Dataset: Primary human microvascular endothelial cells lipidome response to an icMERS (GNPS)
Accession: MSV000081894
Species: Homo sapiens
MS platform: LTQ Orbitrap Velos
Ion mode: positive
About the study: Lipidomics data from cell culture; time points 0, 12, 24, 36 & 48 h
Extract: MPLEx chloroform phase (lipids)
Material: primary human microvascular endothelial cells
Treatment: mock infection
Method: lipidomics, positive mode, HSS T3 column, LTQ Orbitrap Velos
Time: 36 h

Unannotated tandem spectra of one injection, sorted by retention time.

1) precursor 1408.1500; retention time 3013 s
DOMINANT (over 50%)	703.729, 704.690, 887.792
MAJOR (15 to 50%)	705.670, 886.847, 888.753
MINOR (4 to 15%)	886.201
TRACE (up to 4%)	685.679, 686.703, 717.689, 718.806

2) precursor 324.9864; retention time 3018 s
DOMINANT (over 50%)	324.987
TRACE (up to 4%)	309.963

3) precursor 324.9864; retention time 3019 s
DOMINANT (over 50%)	307.314
MAJOR (15 to 50%)	279.241
MINOR (4 to 15%)	121.121, 123.140, 125.108, 198.173, 213.240, 225.253, 265.155, 269.248, 280.261, 291.298, 293.266, 306.344, 308.217
TRACE (up to 4%)	128.057, 153.108, 165.181, 181.140, 185.169, 193.248, 199.187, 209.224, 239.154, 247.914, 251.161, 268.304, 284.078

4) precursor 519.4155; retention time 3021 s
DOMINANT (over 50%)	501.524
MAJOR (15 to 50%)	463.366
MINOR (4 to 15%)	109.121, 125.131, 151.181, 193.241, 235.246, 432.433, 459.550, 461.248, 473.499, 483.475, 502.500
TRACE (up to 4%)	249.187, 251.131, 263.252, 295.347, 319.302, 335.416, 361.307, 379.409, 389.447, 391.119, 393.482, 421.439, 435.503, 461.993, 503.247

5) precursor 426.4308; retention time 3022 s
DOMINANT (over 50%)	384.384, 396.420, 408.420, 426.432
MINOR (4 to 15%)	116.070, 378.411
TRACE (up to 4%)	101.949, 109.101, 116.108, 140.861, 150.926, 169.046, 183.882, 247.254, 321.166, 327.962, 337.003, 340.384, 356.380, 380.387

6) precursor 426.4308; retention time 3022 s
DOMINANT (over 50%)	408.436, 409.422
MAJOR (15 to 50%)	384.443, 396.445
MINOR (4 to 15%)	370.456, 380.461
TRACE (up to 4%)	297.291, 397.477

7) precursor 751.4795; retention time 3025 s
DOMINANT (over 50%)	705.551
MAJOR (15 to 50%)	647.541
MINOR (4 to 15%)	184.062
TRACE (up to 4%)	733.903

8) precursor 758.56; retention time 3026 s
DOMINANT (over 50%)	184.064
MAJOR (15 to 50%)	185.066
MINOR (4 to 15%)	186.162
TRACE (up to 4%)	340.094, 419.355, 617.685, 740.730

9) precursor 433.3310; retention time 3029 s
DOMINANT (over 50%)	85.108, 127.091, 141.132, 275.158, 289.132
MAJOR (15 to 50%)	99.098, 148.971, 293.228, 307.159, 415.433
MINOR (4 to 15%)	321.112, 344.103, 345.088, 363.254, 375.406, 377.325, 414.775, 416.327
TRACE (up to 4%)	123.064, 151.138, 165.137, 167.195, 247.164, 303.363, 309.274, 323.032, 343.091, 397.447

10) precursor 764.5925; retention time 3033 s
DOMINANT (over 50%)	579.676, 706.587
MAJOR (15 to 50%)	184.018, 623.578
MINOR (4 to 15%)	578.706
TRACE (up to 4%)	577.661, 688.763, 746.722, 747.760

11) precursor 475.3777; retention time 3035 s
DOMINANT (over 50%)	99.137, 141.121, 155.127, 289.106, 303.301, 307.178, 317.156, 335.216, 419.295
MAJOR (15 to 50%)	85.095, 113.104, 148.979, 169.122, 321.268, 457.468
MINOR (4 to 15%)	167.035, 363.183, 417.466
TRACE (up to 4%)	111.149, 127.158, 205.252, 279.256, 293.326, 349.386, 377.422, 391.299, 456.483, 458.356

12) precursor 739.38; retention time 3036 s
DOMINANT (over 50%)	184.074
MINOR (4 to 15%)	185.077, 598.492, 648.429
TRACE (up to 4%)	155.010, 211.038, 311.259, 647.415

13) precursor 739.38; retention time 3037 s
DOMINANT (over 50%)	722.492
MAJOR (15 to 50%)	598.621, 721.879
MINOR (4 to 15%)	184.126, 597.659, 648.500, 720.889
TRACE (up to 4%)	647.568

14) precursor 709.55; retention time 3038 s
DOMINANT (over 50%)	184.049
MAJOR (15 to 50%)	185.053, 186.086
MINOR (4 to 15%)	187.047, 653.553
TRACE (up to 4%)	691.801

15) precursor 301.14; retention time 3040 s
DOMINANT (over 50%)	283.182
MAJOR (15 to 50%)	97.127, 151.104, 171.011, 177.173, 203.237, 242.290, 259.311, 273.232, 284.223
MINOR (4 to 15%)	99.119, 109.087, 115.059, 121.099, 137.070, 155.084, 185.206, 209.116, 213.026, 215.207, 256.251, 260.062, 263.089, 275.119
TRACE (up to 4%)	172.139

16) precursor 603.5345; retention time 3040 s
DOMINANT (over 50%)	603.535
MAJOR (15 to 50%)	95.085, 97.101, 109.101, 121.101, 135.117, 265.253
MINOR (4 to 15%)	93.070, 107.086, 111.117, 123.117, 137.133, 149.133, 151.149, 163.149, 165.164, 247.243
TRACE (up to 4%)	91.054, 97.065, 111.081, 113.096, 125.132, 139.113, 153.128, 167.143, 177.164, 181.160, 191.180

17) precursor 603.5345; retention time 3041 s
DOMINANT (over 50%)	265.229
MAJOR (15 to 50%)	321.281, 529.598, 585.576
MINOR (4 to 15%)	135.116, 137.088, 149.190, 163.190, 191.230, 237.220, 263.305, 266.203, 323.399, 339.390, 547.365, 567.657, 586.709
TRACE (up to 4%)	153.188, 181.222, 209.020, 303.291, 319.333, 435.317, 477.377, 543.489, 545.620, 557.750, 595.081

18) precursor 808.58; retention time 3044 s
DOMINANT (over 50%)	184.068
MAJOR (15 to 50%)	185.042
MINOR (4 to 15%)	186.059, 537.426, 621.403, 650.492, 726.630
TRACE (up to 4%)	606.429, 649.599, 666.553, 667.497, 678.608, 762.633, 790.894

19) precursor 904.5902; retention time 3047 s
DOMINANT (over 50%)	886.829, 887.902
MAJOR (15 to 50%)	579.451, 728.628, 845.622, 869.883
MINOR (4 to 15%)	246.260, 255.177, 309.300, 353.385, 471.692, 521.378, 528.467, 544.572, 551.773, 561.455, 565.438, 621.329, 644.866, 703.645, 719.815, 745.817, 785.555, 791.890, 825.818, 827.697, 830.974, 844.716

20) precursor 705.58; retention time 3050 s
DOMINANT (over 50%)	184.074
MAJOR (15 to 50%)	185.077
MINOR (4 to 15%)	186.078
TRACE (up to 4%)	125.000

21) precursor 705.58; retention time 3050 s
DOMINANT (over 50%)	184.109
MAJOR (15 to 50%)	185.092
MINOR (4 to 15%)	186.122, 687.816

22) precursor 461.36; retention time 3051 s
DOMINANT (over 50%)	99.105, 141.062, 155.185, 289.197, 303.277
MAJOR (15 to 50%)	85.113, 149.025, 307.173, 321.182
MINOR (4 to 15%)	195.132, 287.887, 443.470
TRACE (up to 4%)	166.989, 177.067, 445.129

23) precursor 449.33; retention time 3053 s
DOMINANT (over 50%)	141.116, 290.204, 291.166, 431.495, 433.026
MAJOR (15 to 50%)	289.293, 308.199, 309.241, 413.477
MINOR (4 to 15%)	149.148, 168.138, 267.252, 307.022, 333.310, 345.067, 373.406, 379.431, 393.217, 407.452
TRACE (up to 4%)	137.130, 150.128, 151.178, 167.117, 203.232, 231.191, 245.311, 247.107, 403.428

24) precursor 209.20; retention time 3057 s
DOMINANT (over 50%)	149.072, 191.075
MAJOR (15 to 50%)	167.123
TRACE (up to 4%)	153.195, 189.883

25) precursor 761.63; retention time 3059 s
DOMINANT (over 50%)	184.030, 703.672
MAJOR (15 to 50%)	185.079, 483.453, 523.410, 576.578, 743.679, 744.597
MINOR (4 to 15%)	265.271, 283.114, 340.405, 504.382, 535.616, 557.369, 574.629, 575.541, 577.700, 578.495, 595.996, 620.152, 620.804, 621.746, 627.790, 702.601, 716.129, 718.559, 726.660, 746.632

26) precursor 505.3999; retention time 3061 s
DOMINANT (over 50%)	449.497, 488.563
MAJOR (15 to 50%)	326.350, 393.314
MINOR (4 to 15%)	125.065, 151.140, 179.199, 199.242, 220.261, 231.033, 251.304, 256.776, 270.295, 283.340, 305.359, 321.386, 343.322, 359.377, 403.489, 429.663, 431.392, 432.429, 447.389, 451.786, 461.784, 463.517, 470.231, 497.018

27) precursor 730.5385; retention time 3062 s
DOMINANT (over 50%)	184.058
MINOR (4 to 15%)	670.479, 671.565

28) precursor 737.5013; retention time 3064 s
DOMINANT (over 50%)	552.512, 679.580
MAJOR (15 to 50%)	226.176, 678.739, 719.686
MINOR (4 to 15%)	184.037, 185.146, 254.297, 378.386, 450.501, 476.277, 483.492, 536.688, 551.565, 554.560, 605.332, 609.643, 623.119, 625.643, 639.668, 656.648, 667.500, 677.877, 681.533, 707.568, 719.082, 720.564, 728.069

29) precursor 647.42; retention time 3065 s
DOMINANT (over 50%)	591.361, 647.423
MAJOR (15 to 50%)	535.298
TRACE (up to 4%)	479.236

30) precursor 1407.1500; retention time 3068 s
DOMINANT (over 50%)	703.639, 704.608, 886.735
MAJOR (15 to 50%)	887.716
TRACE (up to 4%)	685.599, 717.669

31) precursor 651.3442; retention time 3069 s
DOMINANT (over 50%)	295.242, 634.203
MAJOR (15 to 50%)	322.013
MINOR (4 to 15%)	277.297, 341.374, 594.478, 595.420, 632.406
TRACE (up to 4%)	371.142

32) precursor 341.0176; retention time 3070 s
DOMINANT (over 50%)	325.007
MAJOR (15 to 50%)	285.338, 326.121
MINOR (4 to 15%)	267.298, 284.294, 322.375
TRACE (up to 4%)	123.167, 239.275, 281.284, 282.353

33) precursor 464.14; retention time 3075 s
DOMINANT (over 50%)	343.016, 361.027
MAJOR (15 to 50%)	149.046, 341.018, 359.032, 431.088
MINOR (4 to 15%)	110.975, 141.938, 147.066, 151.041, 163.184, 229.257, 244.199, 253.809, 342.017, 360.028

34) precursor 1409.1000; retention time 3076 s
DOMINANT (over 50%)	703.698, 706.646, 889.751
MAJOR (15 to 50%)	705.868, 888.992
MINOR (4 to 15%)	704.717, 720.684, 886.767, 887.823
TRACE (up to 4%)	685.670, 703.028, 717.701

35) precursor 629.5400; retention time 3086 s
DOMINANT (over 50%)	341.307, 342.330
MAJOR (15 to 50%)	343.297
MINOR (4 to 15%)	203.214, 269.230, 270.211, 271.300, 611.705
TRACE (up to 4%)	204.186, 309.320, 344.312, 345.371

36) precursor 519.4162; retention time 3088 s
DOMINANT (over 50%)	501.504
MAJOR (15 to 50%)	463.491
MINOR (4 to 15%)	502.384
TRACE (up to 4%)	137.125, 165.182, 377.394, 431.422, 443.703, 459.471, 461.561, 473.563, 483.800, 487.482, 489.438

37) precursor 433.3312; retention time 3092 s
DOMINANT (over 50%)	85.109, 141.123, 275.104, 289.085
MAJOR (15 to 50%)	149.024, 293.180, 307.145, 415.417
MINOR (4 to 15%)	166.994, 375.432, 377.385
TRACE (up to 4%)	111.105, 123.164, 125.145, 137.143, 138.974, 195.223, 320.980, 331.359, 345.057, 363.415, 414.376, 416.218

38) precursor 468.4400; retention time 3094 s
DOMINANT (over 50%)	368.398
MAJOR (15 to 50%)	328.361
MINOR (4 to 15%)	311.358, 412.441
TRACE (up to 4%)	369.179, 450.481

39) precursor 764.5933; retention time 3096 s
DOMINANT (over 50%)	623.537
MAJOR (15 to 50%)	184.044, 579.568, 706.601
TRACE (up to 4%)	526.331, 577.573, 578.596

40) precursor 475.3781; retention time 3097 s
DOMINANT (over 50%)	99.119, 141.077, 289.170, 303.232, 307.203, 317.114, 419.252
MAJOR (15 to 50%)	85.116, 113.113, 149.005, 321.217, 335.231, 457.458
MINOR (4 to 15%)	83.097, 167.147, 363.180, 391.382, 417.462, 439.459, 458.374
TRACE (up to 4%)	123.083, 205.203, 219.188, 279.125, 288.046, 405.451, 429.479, 456.511

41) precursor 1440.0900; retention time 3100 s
DOMINANT (over 50%)	706.597, 707.578, 732.625, 733.603
MAJOR (15 to 50%)	708.561, 734.600, 747.644
MINOR (4 to 15%)	720.592, 721.601, 746.631, 889.656, 890.677, 916.678, 1379.964
TRACE (up to 4%)	722.625, 748.610, 915.666, 1381.019

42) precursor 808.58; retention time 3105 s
DOMINANT (over 50%)	184.058
MAJOR (15 to 50%)	227.166, 283.246
MINOR (4 to 15%)	185.019, 255.230
TRACE (up to 4%)	186.072

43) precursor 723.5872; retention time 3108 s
DOMINANT (over 50%)	340.337
MAJOR (15 to 50%)	184.122, 302.152, 467.349, 540.428, 623.505
MINOR (4 to 15%)	283.275, 341.266, 362.258, 363.249, 366.358, 422.398, 583.477, 624.611, 662.622, 705.634, 706.592
TRACE (up to 4%)	202.161, 369.396, 424.354, 582.555, 663.515, 667.390, 678.602

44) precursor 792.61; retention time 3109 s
DOMINANT (over 50%)	607.597
MAJOR (15 to 50%)	606.646, 734.637
MINOR (4 to 15%)	184.079, 605.631, 651.598, 707.593, 733.663
TRACE (up to 4%)	608.316, 732.971, 775.852

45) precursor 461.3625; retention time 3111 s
DOMINANT (over 50%)	141.144, 155.142, 289.102, 303.105
MAJOR (15 to 50%)	85.112, 99.089, 149.034, 307.192, 321.199, 443.463
MINOR (4 to 15%)	83.106, 113.144
TRACE (up to 4%)	97.090, 167.046, 301.216, 405.297

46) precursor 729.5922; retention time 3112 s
DOMINANT (over 50%)	184.057
MAJOR (15 to 50%)	670.547
MINOR (4 to 15%)	669.547, 711.687

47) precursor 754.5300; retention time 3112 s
DOMINANT (over 50%)	146.982, 571.471, 695.464
MAJOR (15 to 50%)	184.074, 549.489, 754.537

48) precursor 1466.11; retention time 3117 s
DOMINANT (over 50%)	732.752, 733.699, 734.654
MINOR (4 to 15%)	746.711, 747.706, 748.683, 916.801, 917.860, 1407.164
TRACE (up to 4%)	915.756

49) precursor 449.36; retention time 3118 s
DOMINANT (over 50%)	85.116, 141.180, 142.179, 290.209, 291.146, 431.469
MAJOR (15 to 50%)	99.128, 100.124, 289.223, 308.230, 309.279, 413.509
MINOR (4 to 15%)	109.115, 123.138, 149.099, 150.157, 151.144, 167.170, 193.240, 307.234, 323.333, 389.438, 391.430, 393.259, 430.313, 432.392, 433.186
TRACE (up to 4%)	165.161

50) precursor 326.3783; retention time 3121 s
DOMINANT (over 50%)	85.108, 308.233
MAJOR (15 to 50%)	57.036, 251.085
MINOR (4 to 15%)	83.103, 127.141, 150.126, 175.183, 249.274, 266.147, 270.250, 285.172, 294.352, 296.181
TRACE (up to 4%)	111.149, 169.218, 171.167, 195.096, 233.025, 292.362

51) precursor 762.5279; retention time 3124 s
DOMINANT (over 50%)	184.074
MAJOR (15 to 50%)	185.077, 186.078
MINOR (4 to 15%)	577.518
TRACE (up to 4%)	125.000, 187.081, 621.483
